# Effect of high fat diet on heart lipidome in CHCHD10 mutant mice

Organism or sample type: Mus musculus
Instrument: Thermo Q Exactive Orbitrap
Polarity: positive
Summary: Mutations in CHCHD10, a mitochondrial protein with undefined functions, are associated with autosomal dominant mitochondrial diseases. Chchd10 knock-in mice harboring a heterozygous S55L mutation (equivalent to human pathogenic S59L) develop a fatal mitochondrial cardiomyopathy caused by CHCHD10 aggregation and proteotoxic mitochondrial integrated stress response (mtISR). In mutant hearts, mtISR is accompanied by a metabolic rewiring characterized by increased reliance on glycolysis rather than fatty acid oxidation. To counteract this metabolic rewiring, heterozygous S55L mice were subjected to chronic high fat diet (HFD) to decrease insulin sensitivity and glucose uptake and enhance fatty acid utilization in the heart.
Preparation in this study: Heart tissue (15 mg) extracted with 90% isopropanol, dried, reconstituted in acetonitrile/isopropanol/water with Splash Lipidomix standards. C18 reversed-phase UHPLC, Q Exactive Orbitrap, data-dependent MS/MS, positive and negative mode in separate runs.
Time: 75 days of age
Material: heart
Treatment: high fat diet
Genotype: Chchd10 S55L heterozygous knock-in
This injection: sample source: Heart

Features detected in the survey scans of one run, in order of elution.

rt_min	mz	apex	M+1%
18.03	692.523	1.1e6	-
18.03	804.497	5.6e5	-
18.04	733.546	3.5e6	-
18.04	796.526	8.7e5	-
18.04	745.543	7.8e5	-
18.06	770.510	8.9e5	-
18.08	814.530	4.3e6	56
18.08	531.407	1.6e6	56
18.08	703.575	1.2e6	-
18.08	688.564	9.1e5	-
18.08	604.537	7.2e5	-
18.08	717.590	5.0e5	-
18.10	886.629	1.1e6	-
18.10	372.318	1.0e6	-
18.12	762.484	1.3e6	72
18.12	782.602	1.0e6	-
18.12	791.575	8.1e5	-
18.12	674.512	6.6e5	-
18.14	762.544	3.3e6	65
18.14	806.604	3.0e6	60
18.14	848.611	1.6e6	-
18.14	719.604	1.4e6	-
18.14	825.646	1.3e6	51
18.14	364.260	1.2e6	-
18.16	896.599	5.7e6	54
18.16	862.630	5.6e6	53
18.16	583.508	3.8e6	44
18.16	502.292	1.7e6	-
18.16	484.282	1.5e6	-
18.16	862.557	1.2e6	68
18.16	361.273	1.1e6	-
18.18	780.552	3.8e6	63
18.20	890.652	2.0e6	73
18.20	735.659	1.7e6	-
18.20	735.484	1.5e6	-
18.20	851.663	1.1e6	-
18.20	758.623	8.7e5	-
18.22	798.542	3.7e6	29
18.22	609.523	2.3e6	-
18.22	819.571	1.7e6	-
18.24	930.606	2.2e6	66
18.26	753.586	3.0e6	-
18.27	512.530	5.1e6	-
18.29	780.588	3.1e6	56
18.29	530.541	2.8e6	-
18.29	495.526	2.2e6	-
18.35	812.685	5.1e6	-
18.35	848.555	3.2e6	32
18.43	815.617	4.1e6	-
18.43	908.621	3.7e6	-
18.43	772.583	2.8e6	-
18.43	848.611	2.0e6	-
18.43	858.594	2.0e6	-
18.45	1087.737	1.2e6	-
18.47	631.565	4.4e6	54
18.47	862.631	2.7e6	-
18.48	770.604	5.0e6	57
18.48	632.524	2.9e6	-
18.48	383.331	7.4e5	-
18.50	369.351	2.9e6	-
18.50	830.506	2.8e6	-
18.50	872.599	2.2e6	-
18.50	879.656	1.7e6	-
18.52	893.671	5.0e6	64
18.52	863.633	2.3e6	-
18.54	531.408	1.9e6	-
18.62	579.536	1.3e6	-
18.68	876.593	3.8e6	-
18.69	786.847	2.6e6	-
18.73	816.574	2.5e6	-
18.75	824.554	5.1e6	53
18.75	798.596	2.9e6	-
18.75	759.573	2.7e6	-
18.75	759.631	2.1e6	-
18.75	513.536	1.8e6	-
18.79	682.538	5.4e6	43
18.79	692.521	3.7e6	51
18.79	772.524	2.8e6	-
18.79	702.546	2.3e6	-
18.81	809.648	4.7e6	-
18.81	577.520	2.5e6	-
18.81	766.535	2.1e6	-
18.81	763.596	1.9e6	-
18.83	785.587	2.4e6	-
18.83	631.566	2.2e6	-
18.83	736.576	2.0e6	-
18.87	784.664	1.5e6	-
18.89	806.509	2.9e6	56
18.91	628.511	2.3e6	-
18.91	841.635	2.0e6	-
18.91	341.305	1.4e6	-
18.92	855.656	3.2e6	63
18.92	653.549	3.1e6	58
18.94	1048.823	3.5e6	73
18.94	764.559	3.0e6	-
18.96	926.608	2.5e6	81
18.96	816.549	1.7e6	-
18.98	791.611	4.2e6	-
18.98	735.625	3.1e6	-
18.98	765.562	2.6e6	-
